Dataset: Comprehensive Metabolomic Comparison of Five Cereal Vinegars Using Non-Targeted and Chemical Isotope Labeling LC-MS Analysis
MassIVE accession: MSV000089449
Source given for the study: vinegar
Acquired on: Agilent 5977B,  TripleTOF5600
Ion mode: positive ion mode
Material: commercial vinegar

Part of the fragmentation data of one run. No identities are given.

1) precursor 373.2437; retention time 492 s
mass	Abundance
268.9952	100
357.0650	64
86.0985	39
73.0494	33
283.0532	29
357.0892	29
252.9641	26
250.9767	26
143.1142	26
251.9685	19
267.0076	16
355.1438	15
224.9452	13
281.0576	13
203.1444	12
250.9985	12
211.1438	11
357.0386	11
215.1349	10
191.0038	8
267.9937	8
178.9647	8
149.0587	7
68.0492	6
242.1084	6
227.0618	6
208.0246	6
159.0870	5
128.0362	4
120.0788	4
248.9914	3
214.0860	3
207.0172	3
200.0871	3

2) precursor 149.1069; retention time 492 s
mass	Abundance
149.1047	100
147.0897	31
65.0410	14
95.0596	12
67.0532	8
77.0376	6
134.0863	6
133.0708	6
53.0401	6
51.0249	5
70.0669	4
80.0481	4
108.0784	4
72.9381	3
105.0475	3
56.9670	3
78.0343	2
77.0429	2
75.0269	2
61.0077	2
132.0595	2
54.0399	2
121.0270	2
121.0721	2
91.0561	2
72.9349	1
54.0332	1
133.0811	1
55.0540	1
93.0308	1
66.0345	1

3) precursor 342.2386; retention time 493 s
mass	Abundance
86.0977	100
199.1797	71
116.0708	53
70.0673	28
227.1746	21
229.1529	14
69.0725	7
218.1173	2
296.1387	2

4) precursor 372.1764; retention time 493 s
mass	Abundance
267.9998	100
266.9997	54
73.0476	35
250.9663	34
251.9582	30
356.0780	19
251.9722	17
269.9720	16
223.0659	16
356.0606	16
86.0968	15
223.9356	14
282.0515	14
84.0462	12
74.0482	11
355.1197	9
132.1017	8
280.1277	8
249.9852	7
222.9338	7
210.0649	7
205.0315	7
198.0689	7
197.1266	7
70.0671	6
248.9913	6
124.0357	5
192.9846	5
96.0447	5
354.1948	4
152.1065	4
147.0803	4
308.1411	4
293.1035	4
128.0513	4
250.0044	4

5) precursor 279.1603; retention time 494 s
mass	Abundance
149.0221	100
120.0794	20
201.0444	9
121.0289	8
212.0564	6
103.0543	5
86.0986	3
65.0408	3
93.0353	3
77.0378	3
97.9906	2
57.0732	2
165.0977	2
168.0730	2

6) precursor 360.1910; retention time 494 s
mass	Abundance
263.1382	100
70.0665	67
360.1888	56
217.1307	10
213.1227	8
120.0813	8
245.1252	5
98.0601	4
126.0522	4
166.0861	3
144.1021	3
86.0962	3
215.1392	3
201.1281	2
195.1166	2

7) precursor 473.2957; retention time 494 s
mass	Abundance
261.1439	100
213.1613	85
185.1632	63
86.0990	63
212.0573	35
326.2372	30
168.0697	19
455.2911	18
148.0600	18
377.1608	16
326.2518	15
297.1316	11
130.0529	9
116.0672	9
199.1797	9
385.1731	8
72.0876	7
213.1319	6
173.0883	5
455.2294	4
231.0655	3
226.0665	3
152.0612	3

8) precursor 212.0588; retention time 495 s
mass	Abundance
97.9922	100
166.0558	31
70.0674	28
56.9688	18
94.0615	17
110.0626	17
168.0739	15
71.9534	14
91.0567	11
139.1301	9
86.0956	7
81.9601	7
166.0910	5
164.0746	5
155.0797	5
154.0585	5
124.0396	4
108.0072	4

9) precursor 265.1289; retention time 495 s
mass	Abundance
265.1297	100
151.0640	70
137.0448	44
73.0668	31
55.0571	30
101.0591	18
73.0310	12
124.0469	12
193.0705	8
187.0291	7
127.0808	6
181.0454	5
177.0966	5
55.0259	5
135.0398	5
67.0561	4
96.0550	4
91.0553	4
163.1116	3
150.0569	3
57.0365	3
57.0731	3
83.0831	2
247.0687	2
187.0821	2
119.0332	1

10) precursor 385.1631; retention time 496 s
mass	Abundance
212.0584	100
385.1640	54
168.0699	41
97.9926	31
166.0536	10
297.1494	10
230.0630	6
343.1551	5
272.0776	5
367.1587	5
230.0757	4
126.0232	4
122.0269	4
211.1431	3
153.0232	3
86.0987	3
124.0091	2
297.1330	2
81.9596	2
108.0145	2

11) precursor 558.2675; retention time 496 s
mass	Abundance
385.1646	100
212.0591	54
168.0687	11
297.1513	7
230.0710	5
272.0801	4
97.9913	4
343.1599	3
403.1753	3

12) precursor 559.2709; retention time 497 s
mass	Abundance
386.1663	100
385.1628	44
212.0565	36
213.0583	22
168.0673	9
272.0788	5
230.0695	5
298.1505	4
169.0682	4
344.1443	3
231.0750	3
97.9917	3
273.0848	2
343.1444	2
297.1461	2
404.1685	2

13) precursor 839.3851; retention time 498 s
mass	Abundance
724.3262	100
666.2300	39
467.2180	27
821.2656	24
613.2861	23
666.1867	22
622.1578	19
578.1740	17
410.2014	16
493.1367	14
666.1534	13
186.0860	12
706.2929	12
227.1049	12
666.1187	12
596.2520	11
355.1191	11
821.3771	11
568.2755	11
706.3246	10
225.1195	10
597.1951	9
596.2712	9
500.2183	9
483.1759	9
483.2025	9
226.1158	8
500.2016	8
578.2433	8
785.2649	7
595.2785	7
636.1916	7
500.2444	6
575.2303	6
533.2130	6
515.1422	6

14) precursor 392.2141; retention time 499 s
mass	Abundance
149.0226	100
372.1770	77
183.1484	67
219.0792	62
218.0748	58
70.0665	47
150.0253	42
249.1225	37
120.0783	28
86.0981	25
211.1417	23
212.0543	21
116.0719	21
136.0729	19
313.1344	15
258.1167	13
290.1358	13
143.0393	13
227.0658	13
87.1014	11
220.0482	11
263.1458	11
374.1656	11
374.1847	11
247.1144	11
296.0892	10
128.1084	10
168.0724	10
102.0580	10
247.1409	10
277.1251	9
176.0794	9
269.1455	9
155.0775	8
247.0973	8
199.0714	8

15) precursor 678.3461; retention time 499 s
mass	Abundance
678.3528	100
490.2378	27
377.1571	26
603.3102	10
462.2517	10
505.1777	8
660.2563	7
356.1469	7
349.1556	7
310.1370	6
110.0720	5
223.1562	5
474.2083	5
407.1448	4
603.3292	4
505.1245	4
504.1615	4
378.1573	4
487.1211	4
642.1749	4
339.1397	3
264.0148	3
505.1006	3
339.1605	3
505.1444	3
120.0757	3
660.1201	2
660.1744	2
660.2081	2
658.1490	2
378.1211	2
571.2504	2
505.2576	2
485.1623	2
473.1762	2
462.2321	2

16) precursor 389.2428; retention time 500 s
mass	Abundance
130.0860	100
131.0903	59
244.1716	50
86.0984	40
258.1434	33
201.1256	30
243.1695	26
144.0817	23
219.1353	23
84.0825	22
132.1022	21
173.1266	16
272.1726	16
276.1571	14
171.1134	14
155.1172	14
212.1391	10
216.0508	10
87.1016	9
145.0636	9
371.2170	9
130.0608	8
190.0887	8
60.0504	8
271.1587	8
371.1499	7
143.1172	7
229.0994	7
356.0608	7
343.1315	7
207.0244	7
147.0890	6
344.1636	6
272.1342	5
73.0500	5
183.1120	5

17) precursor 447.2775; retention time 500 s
mass	Abundance
311.1248	100
213.1220	54
86.0923	37
70.0673	36
429.2173	35
168.0705	32
387.1617	24
213.1088	22
229.0909	19
406.1025	19
207.1158	18
201.1256	17
326.1737	17
242.0568	14
217.0824	14
195.0961	13
429.1803	13
271.0876	10
72.0864	9
212.0888	9
110.0772	6
350.1495	6
337.0363	6
233.1512	5
215.1343	4
149.0174	4

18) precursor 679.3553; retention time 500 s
mass	Abundance
679.3487	100
506.1928	91
340.1815	46
209.0926	46
661.2639	30
462.1525	29
661.3165	27
334.1873	22
212.0553	20
506.1316	18
401.1380	18
506.0760	17
462.1813	16
278.0879	15
181.0944	14
322.1831	13
132.1004	13
662.2550	11
363.1808	11
333.0897	11
197.1288	10
463.2378	10
462.2299	10
242.1172	9
350.1628	8
661.1713	8
504.5469	7
350.1746	6
322.1552	5
110.0665	5
70.0658	4
604.2929	4
506.1682	3
491.2284	3
120.0820	3
462.2086	3

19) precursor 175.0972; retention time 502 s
mass	Abundance
87.0988	100
86.0943	43
85.0271	28
55.0546	23
92.8997	13
73.0641	7
57.0320	7
84.9635	6
133.1044	5

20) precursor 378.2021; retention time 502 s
mass	Abundance
378.2006	100
235.1448	82
70.0674	29
96.0440	21
167.0805	17
116.0704	16
332.1417	12
213.0948	11
283.1541	11
263.1411	11
235.1134	9
219.0881	8
210.0956	8
255.0916	8
120.0845	7
187.1006	6
288.0839	6
148.0652	5
144.0826	5
162.0617	4
360.1799	4
88.0407	4
128.0609	4
281.1402	4
120.0765	4
235.0977	3
103.0509	3
140.1019	2
263.1325	2
246.1003	2

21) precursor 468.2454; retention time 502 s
mass	Abundance
173.0903	100
468.2456	37
70.0665	22
353.1892	20
197.1266	12
86.0966	9
130.0819	8
215.1289	7
293.1494	6
422.2195	6
225.1137	6
321.1489	5
300.1949	5
286.1779	5
155.0736	5
254.0562	5
211.0756	4
450.2520	4
365.2247	4
353.1718	4
148.0592	3
136.0768	3
116.0711	3
101.0693	3
203.0534	3
183.0840	3
181.0312	3
172.0742	2
141.0662	2

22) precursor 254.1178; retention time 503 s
mass	Abundance
195.0888	100
254.1188	66
236.1344	61
194.0921	40
208.1046	31
183.0917	29
109.0579	24
167.0592	24
166.0841	24
182.0896	21
167.0793	20
80.0544	16
140.0529	14
122.0618	14
120.0474	13
110.0594	13
195.1020	13
180.0789	12
97.9937	12
169.0635	12
162.0492	12
123.0734	10
195.0024	9
84.0451	8
184.0937	8
142.0671	7
65.0423	5
53.0427	4
166.1003	4
94.0656	3
86.0965	3
77.0402	3

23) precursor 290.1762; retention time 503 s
mass	Abundance
168.0860	100
158.0917	75
272.0922	57
218.0992	51
179.0940	46
129.0675	29
254.1114	27
208.0938	25
83.0544	23
84.0431	16
70.0687	14
53.0396	12
198.1137	12
177.0855	11
130.0780	10
123.0421	10
88.0732	8
86.0991	8
86.0192	8

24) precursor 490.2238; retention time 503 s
mass	Abundance
490.2252	100
375.1628	15
306.0946	11
201.1285	9
392.2124	9
318.1477	8
308.1709	8
86.0958	5
336.1624	4
144.1072	4
138.0413	4
291.0847	4
261.1447	3
230.1109	3
171.0723	3
290.1525	2
262.1411	2
143.1161	1
86.1056	1

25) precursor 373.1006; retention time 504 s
mass	Abundance
268.9950	100
109.0385	60
252.9597	58
283.1091	55
357.0654	53
266.9924	43
283.0531	37
250.9803	37
309.0699	34
268.0017	31
81.0472	26
327.1513	23
355.1253	21
240.0890	20
265.0200	18
222.0518	18
152.0604	18
179.0741	17
311.0826	17
73.0496	16
210.0895	16
86.0949	15
105.0343	15
161.0679	15
72.0813	14
311.1129	14
287.0226	11
172.0612	10
228.0772	10
227.0702	10
373.1004	9
207.0039	9
187.0832	9
265.0693	8
265.0923	8
115.0574	8

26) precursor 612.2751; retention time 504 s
mass	Abundance
612.2722	100
253.1292	34
235.1191	29
156.0767	23
120.0802	10
594.2581	9
110.0711	6
70.0671	5
566.2667	4
207.1230	4
400.1965	3
342.1429	2
166.0590	2
314.1519	2
610.3075	1
457.2127	1
360.1552	1
162.1026	1
191.1297	1
429.2209	1
138.0675	1
140.0697	1

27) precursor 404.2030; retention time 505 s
mass	Abundance
86.0969	100
206.0794	75
171.1517	73
102.0566	60
404.2069	60
255.1046	59
344.1453	55
291.1234	51
257.0852	48
228.1093	45
386.1447	44
386.2362	44
84.0409	41
189.1156	41
257.1565	36
243.1340	35
72.0859	35
132.1034	34
130.0546	34
112.1210	31
197.1277	31
74.0616	29
368.2628	29
162.0888	28
158.0802	28
215.1353	22
211.0665	22
192.1181	21
185.1676	20
177.0526	20
174.1372	20
56.0542	17
245.1052	12
245.1184	12
197.1194	10
144.1055	9

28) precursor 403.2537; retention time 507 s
mass	Abundance
86.0984	100
173.1289	46
203.1380	35
272.1594	28
143.1220	26
187.1155	24
385.2476	22
127.0783	15
385.1436	15
201.1158	12
201.1279	12
225.1647	11
386.1807	11
72.0836	10
286.1901	10
275.0767	9
253.1462	9
130.0563	9
227.1374	9
209.1038	8
207.1046	8
193.1259	8
158.0927	7
141.0689	7
290.1778	6
128.0706	6
271.1387	6
166.0521	5
73.0887	5
187.0984	4
385.1719	4
332.1317	3
70.0649	3
69.0752	3
86.0627	3
141.0940	2

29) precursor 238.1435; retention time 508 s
mass	Abundance
192.1005	100
138.0880	58
124.0754	52
91.0522	37
77.0409	32
220.1331	31
136.0818	30
124.0844	29
59.0552	26
164.0694	20
110.0557	16
55.0565	15
132.0499	12
134.0562	6
96.0857	5
95.0730	5

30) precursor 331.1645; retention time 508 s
mass	Abundance
206.1139	100
98.9810	55
135.0626	55
285.1688	49
70.0692	41
225.1127	37
313.0308	36
130.0683	26
243.1151	26
221.1296	24
287.1696	21
160.0956	21
217.1176	18
113.0599	17
164.1074	16
153.0549	15
313.1631	15
243.9939	13
86.0948	11
72.0821	10
144.1047	10
84.0484	8
80.9744	7
285.1512	7
132.0864	5
125.0683	5

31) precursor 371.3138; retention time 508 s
mass	Abundance
266.9999	100
250.9661	51
355.0717	39
73.0491	29
248.9854	16
281.0544	13
265.0214	10
268.9819	9
285.0040	9
178.9656	7
222.9412	6
129.0552	6
281.0413	5
133.0123	5
205.0182	5
265.0866	4
253.0574	4
206.9871	4
149.0394	4
191.0067	3
178.9958	3
101.0609	3
325.1052	3
280.9534	3
267.0649	3
162.9705	3
147.0658	2
212.0846	2
111.0458	2
353.2035	2

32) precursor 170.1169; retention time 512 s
mass	Abundance
154.0623	100
128.0609	44
167.0699	29
130.0631	29
152.0620	25
168.0780	25
155.0696	22
127.0517	22
115.0510	18
143.0794	17
55.0571	14
77.0387	14
126.0485	10
91.0570	9
166.0595	9
140.0522	9
170.1168	7
150.0517	7
141.0642	6
79.0510	6
66.0436	5
139.0505	5
124.0717	5
65.0419	5
68.0517	4
142.0643	4
101.0360	3
100.1150	3
153.0643	3
129.0536	2
57.0729	2
55.9339	2
107.0771	2
92.0552	2
89.0338	2

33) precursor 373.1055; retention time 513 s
mass	Abundance
268.9998	100
253.0916	51
327.1344	37
250.9663	35
86.0983	32
105.0339	28
157.1309	28
252.9589	22
283.0450	22
230.1534	21
73.0493	21
357.0810	21
171.1090	21
309.0582	19
179.0757	18
224.9230	18
189.1270	17
267.0160	15
197.0724	13
143.1166	13
268.0149	13
185.1318	13
77.0418	12
291.0460	11
270.1331	10
267.0823	10
147.0438	10
203.1236	9
355.1848	9
283.1017	8
281.0537	8
266.9982	8
147.0656	8
250.9904	7
241.0848	7
212.1347	7

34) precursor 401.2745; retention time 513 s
mass	Abundance
86.0979	100
185.1634	95
213.1577	68
189.1212	54
72.0822	28
120.0793	23
212.1502	19
70.0636	17
145.1027	17
211.1493	17
209.0188	14
198.0891	14
69.0688	14
183.1505	13
309.0880	13
184.1532	12
383.1731	11
199.1726	10
302.2068	10
176.0753	9
272.0478	9
263.0774	9
219.0880	8
71.0693	8
192.0690	8
191.1235	8
326.2505	8
144.1051	8
167.0791	7
288.1461	7
270.0786	7
139.0984	7
231.1190	7
216.0499	6
190.0918	6
177.0477	6

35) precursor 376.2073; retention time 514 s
mass	Abundance
130.0856	100
84.0826	24
144.0999	22
217.1154	20
219.1326	14
330.1418	10
358.1256	10
245.1093	7
132.1004	6
245.1225	5
171.1124	5
173.1310	5
86.0984	5
172.1036	4
227.1064	4
358.1633	3
178.0684	3
84.0488	3
340.1186	3
201.1234	3
231.1266	3
332.2022	3
312.1275	3
288.0133	2
219.1084	2
172.0959	2
56.0533	2

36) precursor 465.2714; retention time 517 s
mass	Abundance
170.0966	100
187.1221	77
158.0951	50
279.0943	34
143.0753	12
447.2188	9
144.0801	9
306.1321	8
465.2776	7
232.1066	7
255.0546	6
168.0795	6
155.0763	5
403.2234	5
120.0778	5
211.1447	5
201.0507	5
141.0622	5
201.0378	4
338.0982	4
263.1332	4
419.0995	3
231.1225	3
228.0860	3
143.0840	3
154.0671	3
181.0903	3
314.1118	3
165.0584	3
70.0664	2
237.0724	2
130.0628	2
447.1404	2
429.1219	2

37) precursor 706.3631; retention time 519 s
mass	Abundance
706.3678	100
648.3662	6
603.3403	5
520.2831	5
187.1181	4
492.2654	4
464.1862	4
492.2968	3
170.0951	3
158.0948	3
549.2786	3
340.1539	3
496.1296	3
660.1611	3
354.1247	3
312.1982	2
393.0795	2
591.3397	2
549.3042	2
213.1291	2
478.1622	2
688.2476	2
435.2523	2
279.1270	2
527.2142	2
520.3314	2
496.1520	1
478.2094	1
670.0817	1
373.0802	1
364.2143	1
588.1661	1
497.1455	1
261.1106	1
464.1373	1
450.1520	1

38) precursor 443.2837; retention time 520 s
mass	Abundance
183.1510	100
443.2819	80
211.1434	79
330.2024	76
70.0680	73
86.0978	54
324.2150	37
170.0954	32
252.0864	31
199.1818	29
116.0690	25
233.1399	24
183.1166	24
215.1328	20
159.0871	17
425.1434	16
314.0580	14
296.2287	13
425.1883	12
425.2118	12
425.2446	12
199.1038	11
167.1542	10
296.1376	10
296.1911	10
72.0833	10
281.0730	10
147.0432	9
232.1438	9
217.1302	9
120.0758	9
191.0741	8
187.1230	8
328.1890	7
144.0841	7
184.1168	5

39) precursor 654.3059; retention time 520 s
mass	Abundance
539.2390	100
187.0712	47
411.1913	38
315.1320	37
297.1152	25
521.2279	21
226.1170	20
227.1017	15
428.2075	13
170.0471	12
225.1228	11
84.0461	10
254.1478	9
197.1285	8
636.2715	7
383.1843	7
159.0768	7
241.0823	7
378.1373	6
244.1316	6
539.2947	6
240.0979	6
258.1039	6
637.2615	6
101.0715	6
539.2086	5
410.1903	5
129.0642	5
430.1866	4
411.1505	4
636.1202	4
298.1044	3
412.2185	3
116.0693	3
258.1214	3
380.1708	3

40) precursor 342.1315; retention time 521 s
mass	Abundance
86.0978	100
199.1803	80
116.0712	44
70.0675	38
342.1356	25
227.1748	19
255.0619	6
69.0729	6
261.0962	5
324.1294	5
199.0758	5
149.0841	4
227.0640	4
205.0574	3
229.1489	3
296.1366	3
148.0760	2
243.0679	2
114.0979	2
177.0541	2
229.1188	2
227.0808	2
171.0853	2
